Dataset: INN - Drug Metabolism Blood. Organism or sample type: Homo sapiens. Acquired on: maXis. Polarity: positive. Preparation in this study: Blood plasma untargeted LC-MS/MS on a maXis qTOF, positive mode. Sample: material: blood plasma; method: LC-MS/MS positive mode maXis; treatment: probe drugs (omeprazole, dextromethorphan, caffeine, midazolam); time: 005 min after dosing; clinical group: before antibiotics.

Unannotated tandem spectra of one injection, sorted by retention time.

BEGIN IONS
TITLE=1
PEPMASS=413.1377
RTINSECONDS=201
142.937 100
160.954 15
226.956 7
230.907 6
251.120 9
290.000 9
297.813 8
330.031 9
361.188 7
371.089 6
377.116 6
411.100 8
411.303 8
413.136 18
END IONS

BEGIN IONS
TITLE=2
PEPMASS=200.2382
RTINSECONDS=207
110.016 10
145.051 26
177.974 7
181.076 5
200.238 100
END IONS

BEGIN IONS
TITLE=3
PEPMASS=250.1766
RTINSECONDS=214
188.924 9
206.928 7
228.912 13
228.964 8
232.982 7
238.179 4
250.174 100
END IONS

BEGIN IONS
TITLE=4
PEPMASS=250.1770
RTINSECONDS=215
208.856 4
217.577 4
250.177 100
END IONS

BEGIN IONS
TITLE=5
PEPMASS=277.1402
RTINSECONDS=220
229.999 10
275.224 6
277.140 100
END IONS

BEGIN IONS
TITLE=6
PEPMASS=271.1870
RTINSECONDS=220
118.987 5
144.991 8
150.867 7
151.108 9
155.855 10
160.172 7
183.044 7
195.137 14
218.161 8
225.046 3
232.966 9
250.888 5
271.188 100
END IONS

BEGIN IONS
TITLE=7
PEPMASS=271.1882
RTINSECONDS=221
137.095 16
151.987 13
193.177 24
240.233 29
271.185 100
END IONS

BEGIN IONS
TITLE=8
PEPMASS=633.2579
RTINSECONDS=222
110.072 11
196.100 10
200.106 11
206.098 18
255.111 10
284.110 19
299.139 82
328.136 11
420.829 11
429.161 27
494.940 16
514.129 10
544.011 11
633.255 100
END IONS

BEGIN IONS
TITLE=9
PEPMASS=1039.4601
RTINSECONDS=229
221.133 7
355.184 15
463.226 6
479.289 8
531.218 100
532.219 21
533.220 12
599.319 7
896.042 9
939.956 6
955.372 8
963.322 11
1028.296 9
1034.698 10
END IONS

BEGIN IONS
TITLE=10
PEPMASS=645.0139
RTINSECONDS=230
179.065 17
216.912 18
223.132 15
231.141 16
340.215 23
347.351 14
378.895 19
510.969 15
518.846 24
553.153 15
564.031 15
574.591 13
593.246 15
645.014 100
END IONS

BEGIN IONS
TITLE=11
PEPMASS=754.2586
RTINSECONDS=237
185.077 9
228.119 12
286.134 20
299.046 8
299.142 33
300.146 15
329.185 9
450.125 30
452.223 8
453.108 10
584.265 100
585.274 10
630.479 8
645.613 8
END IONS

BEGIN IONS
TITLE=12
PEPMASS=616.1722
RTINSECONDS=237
212.919 7
285.952 6
412.862 6
417.695 6
455.975 6
475.988 7
477.992 7
498.153 9
557.157 17
558.167 6
572.052 6
572.607 7
572.997 7
616.176 100
END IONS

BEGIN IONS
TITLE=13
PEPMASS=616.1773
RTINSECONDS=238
143.102 8
147.111 9
212.917 8
227.984 9
331.962 16
352.945 8
413.975 13
455.987 15
498.138 9
540.017 12
549.989 8
557.171 20
596.055 10
616.181 100
END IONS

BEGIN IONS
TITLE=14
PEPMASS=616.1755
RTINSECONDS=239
182.078 7
271.954 8
274.941 9
333.952 8
476.004 9
484.983 9
498.144 12
525.030 7
540.020 8
557.157 10
558.168 11
613.880 8
614.171 8
616.182 100
END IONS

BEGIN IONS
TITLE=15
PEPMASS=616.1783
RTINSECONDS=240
168.006 12
250.182 18
270.973 12
290.927 16
311.939 24
351.970 13
413.987 14
495.001 16
499.151 16
540.010 22
557.157 21
558.179 15
574.931 13
616.178 100
END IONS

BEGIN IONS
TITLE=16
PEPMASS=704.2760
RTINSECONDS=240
249.122 9
299.135 18
313.853 10
328.851 9
384.907 10
418.140 16
503.858 14
512.292 13
516.714 9
590.063 13
632.346 9
643.240 14
644.007 100
645.012 10
END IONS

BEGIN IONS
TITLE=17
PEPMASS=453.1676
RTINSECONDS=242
80.948 11
81.032 5
139.016 9
194.961 9
267.184 9
291.193 10
296.905 6
324.372 9
341.173 6
353.057 12
356.004 9
373.186 5
373.217 11
453.167 100
END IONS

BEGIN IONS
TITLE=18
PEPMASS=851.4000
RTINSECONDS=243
120.082 16
173.133 8
201.128 9
435.201 11
437.195 100
438.191 38
439.197 18
476.261 9
619.029 9
644.050 9
733.579 14
779.206 21
782.387 8
783.267 15
END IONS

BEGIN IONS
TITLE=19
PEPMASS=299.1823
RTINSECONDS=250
107.086 2
219.100 5
253.177 7
261.216 7
299.183 100
END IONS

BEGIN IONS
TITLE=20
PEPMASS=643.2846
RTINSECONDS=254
221.146 36
312.203 23
361.273 40
401.275 23
402.275 24
419.092 22
461.205 47
463.231 56
477.201 21
523.181 22
528.172 21
583.836 32
613.334 24
643.284 100
END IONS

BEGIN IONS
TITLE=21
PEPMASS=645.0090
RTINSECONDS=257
299.140 37
305.199 42
369.068 45
370.812 33
405.297 32
464.975 40
465.190 41
514.856 31
517.064 32
580.694 31
595.356 35
599.862 33
643.385 97
645.006 100
END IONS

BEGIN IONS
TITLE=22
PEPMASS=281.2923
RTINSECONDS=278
80.946 5
133.984 11
212.089 14
222.922 11
247.241 9
251.981 7
281.294 100
END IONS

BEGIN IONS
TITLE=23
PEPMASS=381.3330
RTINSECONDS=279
89.062 10
223.125 7
259.954 10
276.901 11
295.179 11
307.097 9
324.841 8
349.047 7
352.018 9
352.864 9
363.325 14
365.847 10
379.319 12
381.330 100
END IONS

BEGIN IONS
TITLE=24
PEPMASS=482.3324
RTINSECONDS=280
103.075 5
155.016 6
173.154 5
217.196 4
243.082 4
310.302 5
311.312 6
336.817 5
341.305 100
342.310 12
364.898 4
405.166 5
464.320 7
466.171 5
END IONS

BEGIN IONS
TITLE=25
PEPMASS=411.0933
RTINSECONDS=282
90.974 5
131.090 6
133.100 6
219.980 6
232.175 7
235.901 5
265.217 6
271.081 5
278.886 6
287.205 7
313.272 7
347.307 6
371.153 8
411.096 100
END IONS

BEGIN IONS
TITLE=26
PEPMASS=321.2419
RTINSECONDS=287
155.184 11
293.852 10
319.162 5
319.226 8
321.238 100
END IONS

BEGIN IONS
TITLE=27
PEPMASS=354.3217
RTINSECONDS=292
77.007 19
97.103 10
107.052 10
111.114 11
113.080 11
127.094 9
129.076 8
212.150 9
219.170 8
285.263 9
314.303 8
331.302 100
332.300 16
354.318 36
END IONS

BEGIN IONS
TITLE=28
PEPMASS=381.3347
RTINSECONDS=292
80.951 16
111.039 9
148.934 7
161.096 6
193.093 6
210.953 9
242.046 9
295.120 6
315.260 11
324.328 9
343.212 10
348.226 8
348.287 8
381.331 100
END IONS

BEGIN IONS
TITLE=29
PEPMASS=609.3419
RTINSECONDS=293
80.947 8
240.899 7
264.130 7
269.180 8
317.202 7
343.227 9
372.190 8
422.230 7
426.151 7
433.265 7
590.906 7
606.399 9
606.894 9
609.347 100
END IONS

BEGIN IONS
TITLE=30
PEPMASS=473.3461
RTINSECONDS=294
95.088 11
285.143 7
314.841 7
354.948 7
359.198 9
363.293 8
387.320 6
391.220 6
431.251 6
435.339 10
448.139 7
467.829 7
471.336 7
473.342 100
END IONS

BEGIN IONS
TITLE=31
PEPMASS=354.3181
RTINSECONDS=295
77.007 8
85.048 8
95.014 9
97.045 12
103.062 8
107.052 9
125.077 13
129.070 10
131.091 15
147.077 14
331.303 100
332.298 19
336.177 9
354.322 29
END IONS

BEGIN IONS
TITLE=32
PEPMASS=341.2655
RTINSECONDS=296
80.950 11
102.894 11
107.088 11
109.096 8
142.091 9
163.073 12
198.101 13
280.258 9
298.276 9
339.199 7
341.267 100
END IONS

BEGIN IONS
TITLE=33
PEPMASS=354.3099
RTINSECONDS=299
75.025 8
95.014 12
113.077 22
127.096 9
131.088 12
258.235 8
288.291 8
295.282 11
313.294 57
314.298 9
331.303 100
332.302 29
347.102 8
349.323 13
END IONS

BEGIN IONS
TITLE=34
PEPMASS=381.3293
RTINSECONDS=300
129.046 15
156.977 6
205.200 6
207.168 11
235.100 10
298.900 11
321.233 22
343.217 22
344.217 14
345.244 12
347.289 9
365.305 9
366.307 7
381.329 100
END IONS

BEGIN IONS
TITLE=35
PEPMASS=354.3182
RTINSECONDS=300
77.006 17
95.015 12
99.062 6
111.112 10
131.099 9
147.084 7
236.113 6
243.241 9
295.276 10
314.291 9
331.303 100
332.300 9
349.321 16
354.320 16
END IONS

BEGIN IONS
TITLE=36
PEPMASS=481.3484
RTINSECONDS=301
111.115 13
149.130 11
257.111 13
291.233 12
335.246 10
340.261 11
399.831 10
447.352 20
447.388 10
465.358 14
467.389 11
479.336 19
479.364 23
481.352 100
END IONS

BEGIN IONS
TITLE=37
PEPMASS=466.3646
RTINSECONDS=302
173.136 49
219.139 63
301.230 46
317.241 57
363.320 77
392.259 47
403.355 66
405.332 68
419.350 58
421.362 56
429.327 49
431.351 99
447.343 100
449.352 68
END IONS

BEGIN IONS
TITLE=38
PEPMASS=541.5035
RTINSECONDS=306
80.947 9
207.135 11
262.106 9
273.179 10
305.213 10
313.289 11
354.861 10
453.209 11
486.372 12
503.403 12
520.410 13
529.801 12
539.373 18
541.499 100
END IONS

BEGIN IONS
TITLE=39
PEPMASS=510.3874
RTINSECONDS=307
184.900 36
191.100 45
267.199 37
272.246 30
320.300 46
344.267 33
354.307 36
380.920 30
473.355 49
475.372 58
493.392 31
507.294 31
507.341 32
510.386 100
END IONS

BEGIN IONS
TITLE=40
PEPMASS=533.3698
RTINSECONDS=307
126.029 15
208.140 13
215.167 14
229.925 12
236.021 14
313.253 19
339.244 18
401.301 21
415.312 14
422.008 14
424.958 17
499.401 31
517.381 24
531.359 100
END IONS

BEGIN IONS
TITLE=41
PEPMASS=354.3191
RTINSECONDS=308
77.007 24
95.019 21
99.058 16
113.076 17
117.073 21
129.073 20
131.091 14
132.088 13
177.129 18
313.291 39
331.303 100
332.317 14
349.318 16
354.323 17
END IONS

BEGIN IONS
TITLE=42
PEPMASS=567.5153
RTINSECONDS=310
189.002 7
198.862 6
250.086 7
283.278 9
297.217 7
315.234 7
327.334 8
335.255 7
373.227 7
456.536 6
550.526 7
565.397 11
565.568 11
567.520 100
END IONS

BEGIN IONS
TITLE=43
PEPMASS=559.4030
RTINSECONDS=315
184.997 12
259.126 9
309.015 15
320.185 10
370.327 11
425.352 12
477.363 14
485.296 10
511.364 15
518.443 10
525.347 9
544.303 13
557.387 32
559.400 100
END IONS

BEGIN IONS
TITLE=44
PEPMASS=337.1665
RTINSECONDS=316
121.105 9
151.098 13
169.032 11
181.052 10
185.013 17
191.041 11
197.015 11
199.001 13
199.028 13
215.046 13
225.038 18
239.054 15
335.154 15
337.168 100
END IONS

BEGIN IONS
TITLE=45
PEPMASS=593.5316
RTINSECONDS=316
245.223 6
263.242 10
283.687 6
333.149 6
360.279 6
403.373 8
467.260 6
491.335 6
533.319 8
555.359 7
575.525 35
590.431 27
591.391 12
593.533 100
END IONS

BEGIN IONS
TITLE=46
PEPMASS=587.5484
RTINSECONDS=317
185.081 5
225.042 4
343.096 4
403.235 4
417.139 5
447.375 5
503.272 4
555.332 4
555.374 5
567.394 4
584.420 5
585.349 8
585.413 8
587.551 100
END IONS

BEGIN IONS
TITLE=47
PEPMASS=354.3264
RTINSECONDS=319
75.029 8
77.009 7
81.071 7
95.082 7
113.078 6
117.071 7
147.083 11
313.294 34
314.296 7
331.305 100
332.305 21
333.305 8
336.326 9
349.313 7
END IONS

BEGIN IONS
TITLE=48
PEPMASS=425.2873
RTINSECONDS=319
165.163 21
235.102 7
250.095 7
289.829 6
367.018 6
377.344 8
378.218 10
383.374 9
387.217 8
387.333 11
388.328 6
422.380 5
423.234 6
425.289 100
END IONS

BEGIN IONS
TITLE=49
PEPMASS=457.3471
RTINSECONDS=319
95.085 6
97.064 7
136.123 8
149.130 6
217.193 8
356.391 6
377.336 15
383.333 6
396.350 11
420.364 8
437.427 6
455.272 10
455.340 11
457.350 100
END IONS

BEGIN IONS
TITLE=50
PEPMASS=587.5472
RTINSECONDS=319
165.126 4
196.854 5
235.094 4
235.984 4
256.819 4
274.087 4
299.143 9
307.214 4
390.855 5
428.231 5
481.333 5
555.443 5
585.413 9
587.548 100
END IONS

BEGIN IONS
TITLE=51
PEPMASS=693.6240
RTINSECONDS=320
250.842 24
277.255 26
333.238 26
339.254 22
365.252 33
454.708 33
503.331 29
572.122 26
634.383 26
645.116 26
653.440 22
675.600 100
676.622 43
686.372 44
END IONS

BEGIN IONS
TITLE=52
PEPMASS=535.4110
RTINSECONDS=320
129.055 17
136.117 17
223.148 19
244.969 17
258.230 20
339.220 22
339.248 100
340.254 20
499.334 31
504.424 20
519.410 18
532.893 18
533.384 88
533.807 26
END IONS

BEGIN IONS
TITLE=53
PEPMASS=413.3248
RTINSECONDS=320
95.087 12
111.079 11
142.870 13
147.119 13
169.124 9
181.084 11
243.181 15
272.876 9
319.316 7
353.277 10
363.313 9
378.962 7
394.328 11
413.322 100
END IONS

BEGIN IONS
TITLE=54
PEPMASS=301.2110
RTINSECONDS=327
81.070 6
96.091 3
129.090 3
132.092 4
188.170 4
236.875 4
239.234 3
240.243 5
255.077 7
258.246 13
259.251 5
280.886 3
299.266 3
301.212 100
END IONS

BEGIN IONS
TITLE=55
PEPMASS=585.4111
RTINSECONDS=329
114.066 10
157.120 6
218.019 5
287.142 6
299.139 18
327.225 9
339.243 5
361.232 73
362.246 15
519.271 9
552.314 6
566.379 5
582.363 8
585.409 100
END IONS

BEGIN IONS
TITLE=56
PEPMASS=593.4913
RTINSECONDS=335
291.233 16
333.276 15
339.251 15
389.351 17
398.357 15
435.352 24
461.359 18
557.462 64
558.471 20
575.465 24
576.472 15
577.493 19
590.458 18
591.458 100
END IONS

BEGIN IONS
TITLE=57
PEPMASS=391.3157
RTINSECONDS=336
84.089 10
125.132 6
178.996 8
187.151 10
191.174 8
232.953 4
232.985 4
264.966 5
273.964 5
298.153 6
310.307 7
347.264 5
353.258 8
391.316 100
END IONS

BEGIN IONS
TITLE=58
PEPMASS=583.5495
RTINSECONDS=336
89.061 8
140.072 7
214.152 6
286.132 7
293.248 8
297.249 7
299.139 30
311.211 7
315.220 8
360.300 7
361.232 56
563.562 7
567.405 8
583.549 100
END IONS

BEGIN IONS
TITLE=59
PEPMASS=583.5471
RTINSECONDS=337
136.048 8
145.071 7
155.086 8
176.069 11
279.126 8
299.136 12
361.233 21
366.344 7
495.142 8
499.463 11
525.292 9
567.402 11
580.487 10
583.552 100
END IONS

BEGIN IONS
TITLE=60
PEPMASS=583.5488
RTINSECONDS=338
81.070 28
133.101 27
161.131 23
184.985 28
189.111 24
195.102 28
196.045 25
275.091 28
299.137 100
461.690 28
567.412 23
569.398 34
581.459 32
583.544 83
END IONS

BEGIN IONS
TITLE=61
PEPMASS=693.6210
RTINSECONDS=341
311.301 4
524.903 4
627.019 4
644.402 5
649.397 4
651.404 7
655.445 4
661.438 6
675.573 5
675.615 9
676.605 12
677.593 8
679.640 6
693.617 100
END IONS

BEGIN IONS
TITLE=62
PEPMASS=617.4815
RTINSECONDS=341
246.925 6
311.947 7
331.952 16
333.951 6
335.214 7
337.233 18
393.970 28
455.987 16
477.990 19
540.008 34
541.002 7
558.026 11
615.391 6
615.459 100
END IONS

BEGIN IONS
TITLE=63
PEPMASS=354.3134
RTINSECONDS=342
95.016 18
99.062 19
99.086 11
103.060 13
117.071 14
132.090 13
135.089 13
145.102 21
303.272 14
313.303 16
331.300 100
332.305 47
349.323 12
354.318 61
END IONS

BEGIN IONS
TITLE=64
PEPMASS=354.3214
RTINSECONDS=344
77.006 19
86.099 12
91.058 12
95.015 19
111.119 15
131.086 31
259.867 15
263.144 13
266.972 13
313.289 23
314.297 13
331.302 100
332.304 24
338.055 13
END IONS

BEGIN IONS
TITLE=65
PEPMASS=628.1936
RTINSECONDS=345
223.061 62
225.043 12
266.998 12
281.052 12
285.009 24
299.061 20
355.068 97
356.073 35
357.068 18
371.099 100
372.099 34
373.099 37
429.086 18
445.124 21
END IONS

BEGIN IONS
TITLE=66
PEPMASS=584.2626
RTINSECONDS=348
286.130 8
299.139 100
300.142 17
584.263 13
END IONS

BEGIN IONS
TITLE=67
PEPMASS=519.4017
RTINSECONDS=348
239.161 100
240.165 11
303.230 18
304.237 5
517.391 9
519.401 79
END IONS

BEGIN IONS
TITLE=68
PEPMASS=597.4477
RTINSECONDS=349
163.152 6
203.128 7
245.219 6
246.226 6
293.249 7
405.372 11
435.348 9
559.468 11
577.488 17
578.487 7
579.500 12
594.485 17
595.438 49
597.448 100
END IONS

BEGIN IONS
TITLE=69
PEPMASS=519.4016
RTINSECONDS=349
239.162 95
240.166 10
303.229 19
517.386 4
519.403 100
END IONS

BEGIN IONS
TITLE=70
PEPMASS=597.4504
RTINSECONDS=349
279.231 6
391.358 9
403.359 7
405.370 21
435.347 10
559.471 26
560.469 6
561.480 7
563.378 7
577.478 9
581.466 6
594.475 25
595.430 57
597.450 100
END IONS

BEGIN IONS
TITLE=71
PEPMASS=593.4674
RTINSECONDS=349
125.131 9
279.233 20
337.167 9
339.246 32
340.255 10
405.370 10
417.331 10
435.351 19
559.471 18
561.477 8
577.481 21
590.451 11
591.398 11
591.459 100
END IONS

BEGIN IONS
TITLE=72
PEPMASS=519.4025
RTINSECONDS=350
239.162 100
240.165 18
303.231 18
304.234 5
505.430 4
517.384 9
519.404 90
END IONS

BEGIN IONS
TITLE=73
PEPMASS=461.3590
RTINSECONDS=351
114.070 7
201.025 6
224.123 10
300.804 8
335.297 7
341.200 6
359.214 10
376.795 7
377.226 11
383.224 7
400.201 8
422.366 7
459.323 11
461.359 100
END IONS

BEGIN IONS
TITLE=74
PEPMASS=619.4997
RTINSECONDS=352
247.934 5
331.953 7
337.236 16
339.252 23
415.976 6
455.984 9
477.992 10
540.004 30
541.010 6
558.014 12
616.458 6
617.408 8
617.478 100
619.495 79
END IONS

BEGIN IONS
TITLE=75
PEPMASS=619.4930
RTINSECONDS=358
254.929 3
288.926 3
331.951 4
339.249 25
340.252 4
393.969 5
413.976 3
455.986 4
475.990 4
477.988 7
540.005 17
558.012 8
617.477 29
619.491 100
END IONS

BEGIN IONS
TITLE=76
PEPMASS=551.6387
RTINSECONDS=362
178.011 12
185.013 10
196.083 10
251.208 10
280.279 11
282.274 15
348.324 10
364.259 10
458.356 10
479.459 10
519.127 11
533.458 11
549.359 10
551.633 100
END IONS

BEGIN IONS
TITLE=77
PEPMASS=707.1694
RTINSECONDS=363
106.059 3
142.903 3
282.053 5
286.840 3
287.010 3
299.138 4
307.154 3
356.814 4
357.073 6
430.082 3
432.083 3
445.114 3
446.205 4
707.169 100
END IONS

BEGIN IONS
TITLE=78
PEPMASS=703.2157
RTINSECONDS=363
223.061 38
285.007 34
299.060 52
355.068 77
356.071 58
357.063 30
371.102 100
372.101 39
429.091 48
431.091 40
445.114 51
519.140 32
663.459 53
699.456 31
END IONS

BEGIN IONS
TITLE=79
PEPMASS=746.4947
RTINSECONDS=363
133.100 10
279.264 11
361.275 100
362.278 19
364.256 16
385.278 22
387.290 43
390.278 28
602.530 19
609.525 15
610.521 9
704.474 11
709.393 9
710.374 9
END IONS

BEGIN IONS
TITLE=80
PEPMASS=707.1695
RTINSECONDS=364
223.060 2
298.086 2
301.060 2
355.070 1
356.071 2
357.066 2
371.102 3
372.106 2
373.098 2
431.089 2
445.107 1
447.133 3
644.012 2
707.168 100
END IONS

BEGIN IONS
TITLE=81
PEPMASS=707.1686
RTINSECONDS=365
223.062 1
224.064 1
225.063 2
356.068 3
357.061 1
359.033 2
371.104 2
372.099 3
373.103 3
430.087 2
431.083 3
446.127 2
447.120 2
707.168 100
END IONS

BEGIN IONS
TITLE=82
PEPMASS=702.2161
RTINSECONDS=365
207.031 31
223.061 68
299.061 49
355.073 100
356.072 41
357.068 27
359.034 46
371.101 76
372.102 49
373.094 29
429.089 78
430.084 40
431.091 47
445.120 78
END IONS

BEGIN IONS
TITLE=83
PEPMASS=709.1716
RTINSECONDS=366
707.176 100
709.172 29
END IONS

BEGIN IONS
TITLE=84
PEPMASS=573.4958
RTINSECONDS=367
83.024 8
132.987 9
133.081 6
135.120 8
142.076 7
181.082 7
217.156 6
229.024 7
247.084 7
264.051 9
272.872 6
532.431 8
571.364 11
573.498 100
END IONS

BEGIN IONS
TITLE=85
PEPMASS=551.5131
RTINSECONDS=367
189.113 54
193.196 53
225.034 57
265.217 59
279.241 66
282.278 66
298.356 94
299.307 100
345.359 48
381.029 51
481.226 58
535.524 48
549.241 51
551.510 59
END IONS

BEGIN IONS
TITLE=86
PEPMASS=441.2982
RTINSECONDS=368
90.976 12
137.059 11
191.067 14
198.857 11
202.891 11
285.031 11
310.048 11
316.161 12
339.059 12
359.028 17
371.164 16
398.015 13
439.247 12
441.296 100
END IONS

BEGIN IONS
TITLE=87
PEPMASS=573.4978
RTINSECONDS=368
90.984 8
187.153 8
203.028 9
207.119 9
241.102 8
242.961 9
285.971 8
341.073 6
407.795 7
411.321 7
446.893 8
523.460 7
571.402 7
573.500 100
END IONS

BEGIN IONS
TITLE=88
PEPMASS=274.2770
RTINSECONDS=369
80.949 9
82.946 4
155.961 3
188.084 7
239.885 5
248.879 6
256.262 11
272.191 5
272.255 4
274.274 100
END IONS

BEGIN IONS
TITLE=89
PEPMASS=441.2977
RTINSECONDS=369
198.861 6
242.846 9
283.260 7
339.000 6
347.373 7
348.828 6
369.268 7
379.952 6
382.161 8
416.324 7
420.825 11
421.318 6
439.200 9
441.301 100
END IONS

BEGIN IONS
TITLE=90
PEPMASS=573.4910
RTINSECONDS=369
80.947 65
222.145 88
264.275 71
281.248 100
291.229 65
299.260 67
309.176 65
319.257 69
325.293 84
326.250 73
455.185 76
521.427 84
571.419 59
571.586 73
END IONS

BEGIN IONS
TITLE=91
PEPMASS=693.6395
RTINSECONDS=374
80.949 46
184.074 82
331.843 47
355.140 43
427.255 44
477.314 44
518.371 48
566.352 44
651.390 48
675.606 75
676.609 100
677.583 91
691.395 60
691.487 57
END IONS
